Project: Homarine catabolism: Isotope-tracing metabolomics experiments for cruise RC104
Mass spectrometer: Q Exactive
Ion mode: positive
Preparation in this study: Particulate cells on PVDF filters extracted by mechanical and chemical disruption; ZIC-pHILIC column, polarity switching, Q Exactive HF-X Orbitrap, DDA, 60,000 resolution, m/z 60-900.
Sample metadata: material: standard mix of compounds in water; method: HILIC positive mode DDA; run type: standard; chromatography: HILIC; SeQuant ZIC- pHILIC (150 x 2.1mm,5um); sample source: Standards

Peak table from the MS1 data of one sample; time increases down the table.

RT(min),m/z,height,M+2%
4.59,213.9099,1.3e4,-
4.59,166.0498,1.1e4,-
4.59,242.1579,7.4e3,-
4.61,195.9594,7.4e3,-
4.64,537.1655,6.6e3,-
4.66,117.0661,1.0e4,-
4.69,172.8834,2.7e4,-
4.69,219.0352,1.7e4,-
4.69,273.9683,8.7e3,-
4.69,361.8904,7.9e3,-
4.69,427.3891,6.9e3,-
4.69,303.1085,6.5e3,-
4.71,357.0394,1.6e4,-
4.71,195.1227,1.0e4,-
4.71,216.0961,9.2e3,-
4.71,148.0038,8.7e3,-
4.71,384.9662,7.8e3,-
4.71,374.0534,7.0e3,-
4.71,150.0267,6.9e3,-
4.73,377.1454,2.2e4,-
4.73,129.0659,1.9e4,-
4.73,205.9884,1.3e4,-
4.73,151.0744,9.2e3,-
4.73,231.0409,6.6e3,-
4.76,258.1481,2.7e4,-
4.76,94.5460,2.3e4,-
4.76,175.1077,1.4e4,-
4.76,401.1020,1.3e4,-
4.76,313.1431,1.0e4,-
4.76,416.9773,9.2e3,-
4.76,167.0485,7.2e3,-
4.78,185.0590,3.3e4,-
4.78,401.0033,2.6e4,-
4.78,379.0089,1.3e4,-
4.78,447.1551,1.3e4,-
4.78,269.2416,1.1e4,-
4.78,352.0839,9.3e3,-
4.78,213.9921,7.2e3,-
4.78,130.1227,6.9e3,-
4.78,199.1885,6.7e3,-
4.80,130.0499,2.5e4,-
4.80,424.0792,1.7e4,-
4.80,396.0478,8.4e3,-
4.83,119.0354,2.8e4,-
4.83,379.0213,1.9e4,-
4.83,293.0773,1.2e4,-
4.83,111.0394,9.9e3,-
4.83,470.2310,8.8e3,-
4.83,374.0660,8.1e3,-
4.83,402.0846,7.6e3,-
4.83,212.0741,7.4e3,-
4.83,266.0882,6.6e3,-
4.85,83.0659,1.3e4,-
4.85,402.0972,9.7e3,-
4.88,457.1110,2.8e4,-
4.88,372.0775,2.1e4,-
4.88,272.0547,1.7e4,-
4.88,461.1810,1.5e4,-
4.88,68.0502,1.4e4,-
4.88,139.0501,1.3e4,-
4.88,344.2987,9.4e3,-
4.88,217.1586,9.1e3,-
4.88,147.0764,8.2e3,-
4.88,371.0811,6.7e3,-
4.90,227.9702,2.6e4,-
4.90,235.0721,1.9e4,-
4.90,88.1126,7.8e3,-
4.90,85.0676,7.8e3,-
4.90,195.1225,7.7e3,-
4.90,226.2106,7.3e3,-
4.90,209.1648,6.9e3,-
4.90,257.2222,6.6e3,-
4.90,294.1002,6.5e3,-
4.92,253.0228,1.2e4,-
4.92,109.0512,8.8e3,-
4.95,143.0484,8.6e3,-
4.95,156.1019,8.0e3,-
4.95,271.0206,7.4e3,-
4.95,73.0655,7.1e3,-
4.97,83.0560,1.6e4,-
4.97,160.0617,1.3e4,-
4.97,251.9889,1.1e4,-
4.97,268.1841,7.5e3,-
4.97,331.0997,7.0e3,-
4.99,296.9736,1.4e4,-
4.99,266.9730,1.3e4,-
4.99,82.8657,6.6e3,-
5.01,137.0588,3.0e4,-
5.01,94.5460,2.1e4,-
5.01,228.2321,1.4e4,-
5.01,423.0838,1.1e4,-
5.01,265.1043,9.5e3,-
5.01,268.0227,8.6e3,-
5.01,206.1903,7.6e3,-
5.03,267.1197,1.6e4,-
5.06,190.0498,1.1e4,-
5.06,136.0216,9.8e3,-
5.08,290.0856,1.1e4,-
5.08,318.1119,8.4e3,-
5.11,195.1226,9.9e3,-
